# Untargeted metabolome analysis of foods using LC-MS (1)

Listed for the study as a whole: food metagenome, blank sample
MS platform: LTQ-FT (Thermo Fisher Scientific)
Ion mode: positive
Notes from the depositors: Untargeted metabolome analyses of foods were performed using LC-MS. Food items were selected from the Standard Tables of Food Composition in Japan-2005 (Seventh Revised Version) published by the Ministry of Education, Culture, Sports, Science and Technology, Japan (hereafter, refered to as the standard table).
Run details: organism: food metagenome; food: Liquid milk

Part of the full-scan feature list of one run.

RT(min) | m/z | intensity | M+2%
48.66 | 1367.756 | 1.4e5 | -
48.66 | 1051.327 | 1.1e5 | -
48.69 | 1051.509 | 2.6e5 | -
48.69 | 957.328 | 2.5e5 | -
48.69 | 1053.836 | 2.1e5 | -
48.69 | 957.428 | 2.1e5 | -
48.69 | 891.248 | 1.6e5 | -
48.69 | 962.766 | 1.1e5 | -
48.72 | 1158.523 | 3.9e5 | -
48.72 | 1063.920 | 3.1e5 | -
48.72 | 1053.746 | 3.0e5 | -
48.72 | 1159.121 | 2.8e5 | -
48.72 | 1367.469 | 2.6e5 | -
48.72 | 1283.021 | 2.4e5 | -
48.72 | 957.127 | 2.4e5 | -
48.72 | 1157.722 | 2.1e5 | -
48.72 | 891.403 | 1.9e5 | -
48.72 | 1162.509 | 1.6e5 | -
48.72 | 1049.925 | 1.4e5 | -
48.72 | 1055.741 | 9.4e4 | -
48.74 | 1196.410 | 3.7e5 | -
48.74 | 1063.363 | 3.7e5 | -
48.74 | 957.228 | 3.1e5 | -
48.74 | 1367.039 | 2.6e5 | -
48.74 | 1196.035 | 2.6e5 | -
48.74 | 962.518 | 2.4e5 | -
48.74 | 1291.010 | 1.9e5 | -
48.74 | 1282.855 | 1.6e5 | -
48.74 | 1195.907 | 1.6e5 | -
48.74 | 1291.455 | 1.3e5 | -
48.74 | 959.026 | 7.8e4 | -
48.77 | 1367.325 | 3.5e5 | -
48.77 | 1366.895 | 3.3e5 | -
48.77 | 1063.809 | 3.0e5 | -
48.77 | 968.678 | 1.5e5 | -
48.77 | 1286.134 | 1.5e5 | -
48.79 | 1063.252 | 3.0e5 | -
48.79 | 1163.799 | 2.2e5 | -
48.79 | 870.299 | 1.5e5 | -
48.79 | 1287.020 | 1.5e5 | -
48.79 | 1452.514 | 1.0e5 | -
48.82 | 1164.051 | 2.2e5 | -
48.82 | 957.826 | 6.8e4 | -
48.85 | 665.387 | 1.1e5 | -
48.85 | 1104.795 | 8.0e4 | -
48.88 | 1354.980 | 3.4e5 | -
48.88 | 1354.103 | 3.0e5 | -
48.88 | 997.578 | 2.2e5 | -
48.88 | 1355.229 | 1.4e5 | -
48.88 | 1418.678 | 1.2e5 | -
48.91 | 960.463 | 2.3e5 | -
48.91 | 1237.600 | 2.2e5 | -
48.91 | 1441.519 | 1.9e5 | -
48.91 | 961.354 | 1.1e5 | -
48.91 | 1156.757 | 1.0e5 | -
48.91 | 965.352 | 9.9e4 | -
48.91 | 1443.530 | 6.8e4 | -
48.91 | 1449.840 | 5.8e4 | -
48.91 | 359.732 | 3.9e4 | -
48.94 | 1081.272 | 4.0e5 | -
48.94 | 1235.454 | 3.7e5 | -
48.94 | 1082.773 | 3.0e5 | -
48.94 | 1083.027 | 2.8e5 | -
48.94 | 1080.271 | 2.6e5 | -
48.94 | 1084.286 | 2.5e5 | -
48.94 | 1237.314 | 2.4e5 | -
48.94 | 1441.352 | 2.1e5 | -
48.94 | 864.919 | 1.8e5 | -
48.94 | 613.786 | 1.7e5 | -
48.94 | 1237.740 | 1.5e5 | -
48.94 | 1440.025 | 1.2e5 | -
48.94 | 1440.757 | 1.2e5 | -
48.94 | 552.410 | 1.2e5 | -
48.94 | 1440.594 | 1.1e5 | -
48.94 | 1085.028 | 1.0e5 | -
48.94 | 1441.842 | 1.0e5 | -
48.94 | 1449.674 | 9.3e4 | -
48.94 | 1206.206 | 8.9e4 | -
48.94 | 865.019 | 8.5e4 | -
48.94 | 1449.503 | 8.1e4 | -
48.94 | 962.578 | 8.1e4 | -
48.94 | 502.192 | 6.7e4 | -
48.94 | 460.343 | 6.5e4 | -
48.94 | 903.236 | 4.8e4 | -
48.98 | 961.020 | 4.1e5 | -
48.98 | 1440.190 | 3.5e5 | -
48.98 | 1355.105 | 2.8e5 | -
48.98 | 1082.649 | 2.5e5 | -
48.98 | 1082.899 | 2.3e5 | -
48.98 | 1237.457 | 2.3e5 | -
48.98 | 1083.382 | 2.0e5 | -
48.98 | 985.166 | 1.9e5 | -
48.98 | 1234.454 | 1.9e5 | -
48.98 | 690.511 | 1.7e5 | -
48.98 | 1237.170 | 1.6e5 | -
48.98 | 864.718 | 1.5e5 | -
48.98 | 1085.787 | 1.3e5 | -
48.98 | 789.152 | 1.3e5 | -
48.98 | 1082.521 | 1.2e5 | -
48.98 | 1237.882 | 1.1e5 | -
48.98 | 424.933 | 9.5e4 | -
48.98 | 1238.029 | 9.2e4 | -
48.98 | 1242.868 | 9.1e4 | -
48.98 | 394.582 | 9.0e4 | -
48.98 | 962.800 | 7.9e4 | -
48.98 | 1206.091 | 6.7e4 | -
48.98 | 912.951 | 6.0e4 | -
49.01 | 1083.484 | 3.7e5 | -
49.01 | 985.531 | 2.8e5 | -
49.01 | 1085.385 | 2.0e5 | -
49.01 | 1353.984 | 1.9e5 | -
49.01 | 985.623 | 1.9e5 | -
49.01 | 960.352 | 1.5e5 | -
49.01 | 985.077 | 1.3e5 | -
49.01 | 985.806 | 1.2e5 | -
49.01 | 1242.439 | 1.1e5 | -
49.01 | 865.118 | 9.1e4 | -
49.01 | 903.403 | 6.5e4 | -
49.01 | 1083.629 | 6.5e4 | -
49.01 | 1354.151 | 5.8e4 | -
49.04 | 985.441 | 2.7e5 | -
49.04 | 1203.759 | 2.3e5 | -
49.04 | 985.258 | 1.9e5 | -
49.04 | 1085.486 | 1.3e5 | -
49.04 | 986.896 | 7.6e4 | -
49.04 | 1086.083 | 7.2e4 | -
49.04 | 1083.828 | 6.8e4 | -
49.04 | 1205.647 | 6.6e4 | -
49.04 | 992.213 | 6.4e4 | -
49.04 | 986.278 | 6.0e4 | -
49.04 | 1087.282 | 4.5e4 | -
49.07 | 1085.687 | 2.0e5 | -
49.07 | 1085.887 | 1.0e5 | -
49.07 | 1354.399 | 9.7e4 | -
49.07 | 1087.476 | 6.0e4 | -
49.10 | 1085.586 | 2.4e5 | -
49.10 | 985.350 | 1.9e5 | -
49.10 | 613.811 | 1.3e5 | -
49.10 | 552.428 | 9.0e4 | -
49.10 | 394.597 | 8.3e4 | -
49.10 | 1089.077 | 6.3e4 | -
49.10 | 1418.776 | 6.3e4 | -
49.10 | 460.360 | 5.8e4 | -
49.10 | 920.698 | 4.8e4 | -
49.10 | 912.874 | 3.6e4 | -
49.13 | 1158.622 | 8.1e4 | -
49.13 | 1355.479 | 5.5e4 | -
49.13 | 1075.758 | 5.5e4 | -
49.16 | 690.534 | 1.4e5 | -
49.16 | 951.122 | 4.7e4 | -
49.16 | 1083.727 | 4.4e4 | -
49.16 | 1037.223 | 3.3e4 | -
49.19 | 1089.176 | 3.9e4 | -
49.19 | 1455.641 | 2.8e4 | -
49.22 | 1084.385 | 1.2e5 | -
49.22 | 982.012 | 6.8e4 | -
49.22 | 981.762 | 6.5e4 | -
49.22 | 1088.976 | 4.8e4 | -
49.22 | 1089.275 | 4.4e4 | -
49.22 | 1308.680 | 3.7e4 | -
49.22 | 1418.667 | 3.3e4 | -
49.22 | 1361.220 | 3.3e4 | -
49.22 | 424.943 | 3.3e4 | -
49.22 | 982.513 | 2.9e4 | -
49.25 | 1157.020 | 1.4e5 | -
49.25 | 613.787 | 7.9e4 | -
49.25 | 986.365 | 5.4e4 | -
49.25 | 1309.016 | 3.9e4 | -
49.25 | 950.997 | 3.8e4 | -
49.25 | 1140.945 | 3.4e4 | -
49.25 | 460.351 | 2.9e4 | -
49.25 | 1210.416 | 2.8e4 | -
49.28 | 935.264 | 9.9e4 | -
49.28 | 1204.064 | 8.3e4 | -
49.28 | 1246.684 | 4.9e4 | -
49.28 | 935.013 | 4.9e4 | -
49.28 | 1294.358 | 3.4e4 | -
49.28 | 992.256 | 2.7e4 | -
49.31 | 935.515 | 1.2e5 | -
49.31 | 936.016 | 5.6e4 | -
49.31 | 552.420 | 5.3e4 | -
49.31 | 394.586 | 4.1e4 | -
49.31 | 424.938 | 4.0e4 | -
49.31 | 1289.987 | 3.5e4 | -
49.34 | 1418.975 | 8.1e4 | -
49.34 | 1447.521 | 4.7e4 | -
49.34 | 1451.521 | 3.6e4 | -
49.34 | 1076.033 | 3.1e4 | -
49.34 | 987.529 | 3.0e4 | -
49.37 | 1259.690 | 5.9e4 | -
49.37 | 920.678 | 4.4e4 | -
49.37 | 1246.347 | 3.0e4 | -
49.37 | 1161.015 | 2.8e4 | -
49.40 | 1075.940 | 4.1e4 | -
49.40 | 1158.117 | 3.5e4 | -
49.40 | 1206.427 | 2.9e4 | -
49.40 | 965.935 | 2.8e4 | -
49.42 | 1443.016 | 4.3e4 | -
49.42 | 1086.705 | 4.0e4 | -
49.42 | 910.565 | 3.3e4 | -
49.42 | 1160.817 | 3.3e4 | -
49.42 | 913.197 | 3.2e4 | -
49.42 | 1259.440 | 2.7e4 | -
49.42 | 1008.355 | 2.6e4 | -
49.46 | 1395.766 | 4.9e4 | -
49.46 | 1260.191 | 3.8e4 | -
49.46 | 1086.891 | 3.4e4 | -
49.46 | 1055.838 | 2.7e4 | -
49.46 | 1314.593 | 2.7e4 | -
49.49 | 1443.394 | 9.8e4 | -
49.49 | 1443.648 | 9.8e4 | -
49.49 | 1443.269 | 7.0e4 | -
49.49 | 1451.140 | 6.7e4 | -
49.49 | 1451.020 | 5.4e4 | -
49.49 | 1443.891 | 4.6e4 | -
49.49 | 789.150 | 4.5e4 | -
49.49 | 1451.397 | 4.5e4 | -
49.49 | 912.874 | 3.7e4 | -
49.49 | 910.411 | 3.2e4 | -
49.49 | 1161.120 | 3.1e4 | -
49.49 | 1155.615 | 2.6e4 | -
49.51 | 1055.469 | 3.8e4 | -
49.51 | 1283.687 | 3.3e4 | -
49.51 | 913.351 | 2.8e4 | -
49.51 | 1037.316 | 2.8e4 | -
49.54 | 1289.800 | 7.3e4 | -
49.54 | 1050.017 | 3.6e4 | -
49.54 | 1220.918 | 3.2e4 | -
49.54 | 913.077 | 2.9e4 | -
49.54 | 1050.382 | 2.9e4 | -
49.54 | 1287.022 | 2.8e4 | -
49.54 | 1290.018 | 2.7e4 | -
49.54 | 1447.770 | 2.6e4 | -
49.57 | 1154.919 | 7.4e4 | -
49.57 | 1155.019 | 6.9e4 | -
49.57 | 1221.041 | 4.1e4 | -
49.57 | 1221.293 | 4.1e4 | -
49.57 | 1155.319 | 3.4e4 | -
49.57 | 1050.200 | 3.2e4 | -
49.57 | 1282.791 | 2.9e4 | -
49.57 | 913.113 | 2.8e4 | -
49.57 | 1161.622 | 2.7e4 | -
49.60 | 1283.019 | 7.5e4 | -
49.60 | 1395.623 | 6.6e4 | -
49.60 | 1283.464 | 6.3e4 | -
49.60 | 1395.478 | 6.1e4 | -
49.60 | 1395.193 | 5.6e4 | -
49.60 | 1282.908 | 4.7e4 | -
49.60 | 1395.908 | 4.4e4 | -
49.60 | 1395.048 | 3.9e4 | -
49.60 | 1286.910 | 3.2e4 | -
49.60 | 1053.656 | 2.7e4 | -
49.63 | 1395.335 | 5.4e4 | -
49.66 | 690.521 | 5.0e4 | -
49.66 | 1055.655 | 2.9e4 | -
49.66 | 424.942 | 2.7e4 | -
49.66 | 1290.241 | 2.7e4 | -
49.69 | 1155.220 | 4.9e4 | -
49.69 | 1075.849 | 4.6e4 | -
49.69 | 1037.542 | 3.7e4 | -
49.69 | 1161.318 | 3.7e4 | -
49.69 | 1049.926 | 3.3e4 | -
49.69 | 1154.617 | 3.3e4 | -
49.69 | 1289.680 | 3.1e4 | -
49.69 | 1221.167 | 3.0e4 | -
49.72 | 1076.125 | 3.4e4 | -
49.72 | 1221.416 | 2.7e4 | -
49.72 | 1037.178 | 2.7e4 | -
49.75 | 1283.355 | 5.8e4 | -
49.75 | 1154.819 | 4.8e4 | -
49.75 | 950.995 | 4.3e4 | -
49.75 | 951.166 | 3.1e4 | -
49.75 | 910.489 | 2.8e4 | -
49.75 | 1363.145 | 2.7e4 | -
49.78 | 1443.770 | 7.4e4 | -
49.78 | 951.079 | 3.9e4 | -
49.78 | 1156.318 | 3.2e4 | -
49.81 | 1283.132 | 5.7e4 | -
49.81 | 1362.644 | 4.0e4 | -
49.81 | 1289.803 | 2.8e4 | -
49.85 | 1055.562 | 2.6e4 | -
49.88 | 906.749 | 1.3e5 | -
49.88 | 906.498 | 1.2e5 | -
49.88 | 1155.119 | 5.0e4 | -
49.88 | 1065.260 | 3.6e4 | -
49.88 | 799.447 | 3.2e4 | -
49.88 | 1155.419 | 2.9e4 | -
49.91 | 906.248 | 5.4e4 | -
49.91 | 1207.994 | 3.7e4 | -
49.91 | 991.299 | 2.9e4 | -
49.91 | 1037.359 | 2.9e4 | -
49.91 | 1161.019 | 2.8e4 | -
49.98 | 1054.121 | 1.9e5 | -
49.98 | 703.082 | 1.3e5 | -
49.98 | 1086.896 | 3.3e4 | -
50.01 | 992.432 | 3.7e4 | -
50.01 | 964.436 | 3.2e4 | -
50.01 | 991.046 | 2.6e4 | -
50.04 | 992.389 | 3.4e4 | -
50.07 | 1075.669 | 3.4e4 | -
50.13 | 1022.574 | 2.8e4 | -
50.16 | 1443.653 | 7.8e4 | -
50.16 | 1281.214 | 4.3e4 | -
50.16 | 1050.109 | 4.1e4 | -
50.16 | 1281.011 | 3.8e4 | -
50.16 | 951.122 | 3.4e4 | -
50.16 | 1418.492 | 2.7e4 | -
50.19 | 935.524 | 1.2e5 | -
50.19 | 935.772 | 9.3e4 | -
50.19 | 1281.413 | 5.0e4 | -
50.19 | 1443.903 | 4.7e4 | -
50.19 | 745.215 | 4.7e4 | -
50.19 | 1051.475 | 4.3e4 | -
50.19 | 986.114 | 3.9e4 | -
50.19 | 1314.710 | 3.9e4 | -
50.19 | 912.955 | 3.5e4 | -
50.19 | 1283.117 | 2.7e4 | -
50.19 | 1289.906 | 2.6e4 | -
50.22 | 742.452 | 1.6e5 | -
50.22 | 756.199 | 9.2e4 | -
50.22 | 1445.903 | 8.5e4 | -
50.22 | 756.400 | 7.5e4 | -
50.22 | 945.250 | 5.0e4 | -
50.22 | 1037.451 | 4.7e4 | -
50.22 | 1418.781 | 3.9e4 | -
50.22 | 755.798 | 3.6e4 | -
50.22 | 745.816 | 3.0e4 | -
50.22 | 952.706 | 3.0e4 | -
50.22 | 913.002 | 2.8e4 | -
50.22 | 1050.199 | 2.7e4 | -
50.22 | 1280.815 | 2.6e4 | -
50.22 | 1154.721 | 2.6e4 | -
50.25 | 931.472 | 2.2e5 | -
50.25 | 930.971 | 1.0e5 | -
50.25 | 935.775 | 9.6e4 | -
50.25 | 944.748 | 9.3e4 | -
50.25 | 755.998 | 7.3e4 | -
50.25 | 690.509 | 6.5e4 | -
50.25 | 613.787 | 6.3e4 | -
50.25 | 1443.152 | 6.1e4 | -
50.25 | 753.205 | 4.9e4 | -
50.25 | 745.413 | 4.9e4 | -
50.25 | 944.496 | 4.9e4 | -
50.25 | 752.804 | 4.7e4 | -
50.25 | 756.601 | 4.6e4 | -
50.25 | 789.146 | 4.4e4 | -
50.25 | 552.403 | 4.3e4 | -
50.25 | 935.274 | 4.3e4 | -
50.25 | 1086.616 | 4.3e4 | -
50.25 | 753.005 | 3.9e4 | -
50.25 | 1053.109 | 3.8e4 | -
50.25 | 745.617 | 3.8e4 | -
50.25 | 1447.525 | 3.7e4 | -
50.25 | 1380.949 | 3.5e4 | -
50.25 | 1418.888 | 3.3e4 | -
50.25 | 930.932 | 3.3e4 | -
50.25 | 424.927 | 3.2e4 | -
50.25 | 750.407 | 3.1e4 | -
50.25 | 756.800 | 3.0e4 | -
50.25 | 1076.034 | 2.9e4 | -
50.25 | 394.576 | 2.8e4 | -
50.25 | 1141.148 | 2.7e4 | -
50.25 | 753.405 | 2.6e4 | -
50.28 | 1443.526 | 7.9e4 | -
50.28 | 936.276 | 4.3e4 | -
50.28 | 1446.155 | 4.2e4 | -
50.28 | 394.582 | 4.0e4 | -
50.28 | 940.506 | 3.1e4 | -
50.28 | 937.509 | 3.1e4 | -
50.28 | 502.194 | 2.8e4 | -
50.28 | 992.476 | 2.8e4 | -
50.28 | 1418.689 | 2.7e4 | -
50.31 | 940.757 | 3.2e4 | -
50.31 | 950.914 | 3.2e4 | -
50.31 | 1037.408 | 3.0e4 | -
50.31 | 1447.904 | 2.7e4 | -
50.38 | 1314.486 | 3.5e4 | -
50.38 | 1314.931 | 3.2e4 | -
50.38 | 910.490 | 2.8e4 | -
50.41 | 1314.817 | 3.2e4 | -
50.41 | 910.645 | 2.8e4 | -
50.44 | 1141.042 | 3.4e4 | -
50.47 | 613.799 | 3.6e4 | -
50.47 | 877.919 | 3.1e4 | -
50.47 | 1053.204 | 2.9e4 | -
50.47 | 1075.669 | 2.8e4 | -
50.56 | 1347.150 | 3.3e4 | -
50.63 | 685.429 | 3.6e4 | -
50.83 | 1298.449 | 6.2e4 | -
50.83 | 1298.201 | 4.0e4 | -
50.83 | 690.508 | 3.2e4 | -
50.83 | 613.788 | 3.1e4 | -
50.97 | 1401.857 | 4.2e4 | -
50.97 | 983.504 | 3.9e4 | -
50.97 | 1402.263 | 3.8e4 | -
50.97 | 1402.463 | 3.0e4 | -
50.97 | 984.256 | 2.6e4 | -
51.00 | 1402.058 | 5.7e4 | -
51.00 | 983.756 | 5.6e4 | -
51.00 | 951.038 | 3.1e4 | -
